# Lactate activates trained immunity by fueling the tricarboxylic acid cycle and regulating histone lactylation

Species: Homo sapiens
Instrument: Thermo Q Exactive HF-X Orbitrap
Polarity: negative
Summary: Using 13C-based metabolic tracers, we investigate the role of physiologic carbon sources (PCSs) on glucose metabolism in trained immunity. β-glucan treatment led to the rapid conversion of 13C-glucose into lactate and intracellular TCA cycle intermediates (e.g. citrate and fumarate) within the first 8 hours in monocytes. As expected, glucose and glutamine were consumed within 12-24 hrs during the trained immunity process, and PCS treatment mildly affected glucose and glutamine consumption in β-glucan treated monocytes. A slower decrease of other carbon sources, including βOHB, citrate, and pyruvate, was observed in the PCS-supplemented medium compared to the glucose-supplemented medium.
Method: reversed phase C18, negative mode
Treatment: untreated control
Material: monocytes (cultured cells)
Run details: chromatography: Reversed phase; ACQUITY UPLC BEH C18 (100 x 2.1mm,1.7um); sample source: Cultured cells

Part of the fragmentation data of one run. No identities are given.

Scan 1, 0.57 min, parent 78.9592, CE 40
strong (>30%): 78.959

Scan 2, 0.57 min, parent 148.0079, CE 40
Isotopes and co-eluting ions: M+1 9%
strong (>30%): 78.959 79.957
medium (5-30%): 52.109 53.491 64.528 69.853 71.512 72.831 76.350 80.757 95.802 97.942

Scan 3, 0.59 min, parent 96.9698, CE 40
strong (>30%): 78.959
medium (5-30%): 96.970
weak (<5%): 79.958

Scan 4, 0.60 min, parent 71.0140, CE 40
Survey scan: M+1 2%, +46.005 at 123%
strong (>30%): 71.014
weak (<5%): 66.590

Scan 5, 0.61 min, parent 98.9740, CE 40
strong (>30%): 78.959 80.963
medium (5-30%): 98.974
weak (<5%): 81.953

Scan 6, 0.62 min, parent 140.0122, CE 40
strong (>30%): 78.959
weak (<5%): 140.012

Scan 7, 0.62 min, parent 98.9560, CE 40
strong (>30%): 78.959 80.963
medium (5-30%): 98.956

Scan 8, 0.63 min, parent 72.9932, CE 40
strong (>30%): 55.019 72.993

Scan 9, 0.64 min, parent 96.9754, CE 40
strong (>30%): 78.959

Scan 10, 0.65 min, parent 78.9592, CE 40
strong (>30%): 78.959

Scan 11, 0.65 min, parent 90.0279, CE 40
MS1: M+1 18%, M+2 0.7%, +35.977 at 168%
strong (>30%): 90.028
weak (<5%): 66.944 72.017 88.012

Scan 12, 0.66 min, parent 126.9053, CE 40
strong (>30%): 126.905
weak (<5%): 81.953 84.046 109.041

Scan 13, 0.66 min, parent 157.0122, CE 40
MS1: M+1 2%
strong (>30%): 89.025
weak (<5%): 96.970

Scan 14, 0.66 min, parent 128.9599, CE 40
strong (>30%): 85.030 115.863

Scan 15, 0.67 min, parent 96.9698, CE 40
strong (>30%): 78.959
medium (5-30%): 96.970

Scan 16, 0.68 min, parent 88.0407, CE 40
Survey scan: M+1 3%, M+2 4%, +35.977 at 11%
strong (>30%): 88.041
weak (<5%): 71.014

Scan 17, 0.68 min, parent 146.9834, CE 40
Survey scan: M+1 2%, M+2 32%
strong (>30%): 89.025
medium (5-30%): 78.959 102.949 103.060
weak (<5%): 59.014 87.925 101.061 123.947 129.039 129.056

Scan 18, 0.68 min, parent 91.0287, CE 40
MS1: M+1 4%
strong (>30%): 91.029
weak (<5%): 58.412 70.845 71.521 75.555 86.308

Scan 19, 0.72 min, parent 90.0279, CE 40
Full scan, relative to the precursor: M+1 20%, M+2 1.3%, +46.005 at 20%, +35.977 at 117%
strong (>30%): 90.028
weak (<5%): 72.017 88.012

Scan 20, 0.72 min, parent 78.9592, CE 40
strong (>30%): 78.959

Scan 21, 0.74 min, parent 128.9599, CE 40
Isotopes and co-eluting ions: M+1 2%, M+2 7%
strong (>30%): 88.041
medium (5-30%): 116.304

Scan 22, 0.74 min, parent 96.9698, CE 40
strong (>30%): 78.959
medium (5-30%): 96.970

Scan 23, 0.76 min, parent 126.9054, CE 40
strong (>30%): 126.905
weak (<5%): 81.953 82.030 84.046 85.030 109.041

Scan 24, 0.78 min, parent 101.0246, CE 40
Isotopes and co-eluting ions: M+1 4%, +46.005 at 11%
strong (>30%): 59.014 71.014 73.030 89.100 101.025
medium (5-30%): 54.026 57.057

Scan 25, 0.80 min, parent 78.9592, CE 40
strong (>30%): 78.959
weak (<5%): 62.964

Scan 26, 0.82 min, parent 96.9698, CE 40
strong (>30%): 78.959
medium (5-30%): 96.970

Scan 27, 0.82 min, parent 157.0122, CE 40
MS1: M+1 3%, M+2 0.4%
strong (>30%): 89.025

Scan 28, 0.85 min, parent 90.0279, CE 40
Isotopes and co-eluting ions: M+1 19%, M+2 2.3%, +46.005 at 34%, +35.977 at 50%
strong (>30%): 90.028
medium (5-30%): 86.079
weak (<5%): 53.907 65.047 86.063

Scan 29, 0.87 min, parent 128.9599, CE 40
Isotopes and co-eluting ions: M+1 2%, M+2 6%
strong (>30%): 84.943 88.041
medium (5-30%): 59.936 61.912 84.072 88.043

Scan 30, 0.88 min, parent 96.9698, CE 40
strong (>30%): 78.959
medium (5-30%): 96.970
